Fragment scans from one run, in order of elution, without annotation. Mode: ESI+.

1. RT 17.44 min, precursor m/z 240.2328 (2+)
m/z | abundance
:-: | :-:
57.0706 | 1
58.0660 | 1
71.0862 | 1
85.1017 | 1
95.0861 | 1
109.1020 | 1
183.1747 | 3
240.2325 | 100

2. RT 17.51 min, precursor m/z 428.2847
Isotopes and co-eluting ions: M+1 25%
m/z | abundance
:-: | :-:
60.9945 | 1
302.2050 | 1
309.2769 | 1
325.3288 | 2
372.2205 | 1
428.2843 | 100

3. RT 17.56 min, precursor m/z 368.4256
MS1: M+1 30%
m/z | abundance
:-: | :-:
60.0813 | 1
368.4254 | 100

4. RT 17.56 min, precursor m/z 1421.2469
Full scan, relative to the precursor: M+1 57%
m/z | abundance
:-: | :-:
302.2041 | 68
337.2672 | 56
929.1240 | 58
1197.4719 | 100

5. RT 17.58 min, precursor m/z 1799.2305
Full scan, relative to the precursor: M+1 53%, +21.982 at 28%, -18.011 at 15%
m/z | abundance
:-: | :-:
126.0551 | 40
209.1900 | 26
242.0431 | 10
276.2332 | 9
304.2268 | 100
305.2303 | 21
334.2375 | 40
450.2246 | 31
886.6069 | 17
887.6171 | 14

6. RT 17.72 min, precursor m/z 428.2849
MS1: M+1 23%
m/z | abundance
:-: | :-:
215.7472 | 2
325.3313 | 1
372.2220 | 2
428.2843 | 100

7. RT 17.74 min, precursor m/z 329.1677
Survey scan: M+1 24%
m/z | abundance
:-: | :-:
216.7672 | 2
268.2637 | 1
303.2607 | 1
313.0509 | 2
329.1677 | 100

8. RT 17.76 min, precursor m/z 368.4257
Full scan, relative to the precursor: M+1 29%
m/z | abundance
:-: | :-:
60.0814 | 1
368.4253 | 100

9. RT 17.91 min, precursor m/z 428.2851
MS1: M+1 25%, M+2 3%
m/z | abundance
:-: | :-:
60.9949 | 1
60.9981 | 1
372.2218 | 1
428.2844 | 100

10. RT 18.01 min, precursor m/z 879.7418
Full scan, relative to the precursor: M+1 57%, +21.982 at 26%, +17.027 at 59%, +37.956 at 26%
m/z | abundance
:-: | :-:
81.0702 | 10
120.8808 | 7
198.8763 | 7
411.7451 | 7
575.4920 | 9
597.4832 | 11
599.4993 | 11
623.5025 | 11
853.4091 | 7
879.7372 | 100

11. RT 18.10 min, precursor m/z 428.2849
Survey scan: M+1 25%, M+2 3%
m/z | abundance
:-: | :-:
60.9955 | 1
372.2209 | 2
428.2842 | 100

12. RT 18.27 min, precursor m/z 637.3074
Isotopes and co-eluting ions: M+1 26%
m/z | abundance
:-: | :-:
56.9267 | 18
60.9943 | 41
100.1115 | 18
173.1642 | 19
214.7596 | 38
214.8271 | 19
224.1625 | 18
409.3066 | 19
525.1768 | 35
581.2462 | 100

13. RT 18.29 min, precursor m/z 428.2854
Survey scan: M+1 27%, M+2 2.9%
m/z | abundance
:-: | :-:
60.9957 | 1
96.8812 | 1
372.2232 | 2
428.2849 | 100

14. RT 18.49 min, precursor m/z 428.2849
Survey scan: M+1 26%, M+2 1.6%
m/z | abundance
:-: | :-:
60.9952 | 1
89.9841 | 1
268.7685 | 1
372.2195 | 2
428.2846 | 100

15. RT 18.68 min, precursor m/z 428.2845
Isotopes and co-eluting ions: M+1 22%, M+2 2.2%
m/z | abundance
:-: | :-:
60.9964 | 1
372.2228 | 2
428.2841 | 100

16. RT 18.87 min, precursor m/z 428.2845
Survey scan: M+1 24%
m/z | abundance
:-: | :-:
60.9924 | 1
189.8714 | 1
372.2218 | 1
428.2845 | 100

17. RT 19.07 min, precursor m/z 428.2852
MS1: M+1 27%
m/z | abundance
:-: | :-:
60.9930 | 1
302.2063 | 1
372.2230 | 2
428.2851 | 100

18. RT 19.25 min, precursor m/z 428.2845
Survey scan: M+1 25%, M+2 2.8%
m/z | abundance
:-: | :-:
60.9917 | 1
372.2216 | 2
381.0384 | 1
428.2845 | 100

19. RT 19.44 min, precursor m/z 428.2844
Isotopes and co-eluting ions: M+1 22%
m/z | abundance
:-: | :-:
60.9901 | 1
60.9933 | 1
176.9431 | 1
302.1607 | 1
372.2206 | 1
428.2843 | 100

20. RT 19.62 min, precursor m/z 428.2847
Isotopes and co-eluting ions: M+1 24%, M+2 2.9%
m/z | abundance
:-: | :-:
75.0803 | 1
185.0763 | 1
212.2410 | 1
372.2230 | 2
428.2851 | 100

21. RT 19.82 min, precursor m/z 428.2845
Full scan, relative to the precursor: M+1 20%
m/z | abundance
:-: | :-:
215.7498 | 2
302.1654 | 1
372.2225 | 1
428.2845 | 100

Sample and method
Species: Mus musculus
Acquired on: Thermo Q Exactive HF-X Orbitrap
Preparation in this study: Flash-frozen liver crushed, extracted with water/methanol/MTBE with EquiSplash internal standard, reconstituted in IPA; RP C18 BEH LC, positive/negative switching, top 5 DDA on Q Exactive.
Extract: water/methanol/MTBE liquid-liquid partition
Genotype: p53 K316P mutant
Material: liver
Method: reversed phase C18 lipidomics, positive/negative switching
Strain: C57BL/6J
Dataset: p53 K316P mutation results in increased liver triglyceride levels and increased rates of de novo lipogenesis.
Repository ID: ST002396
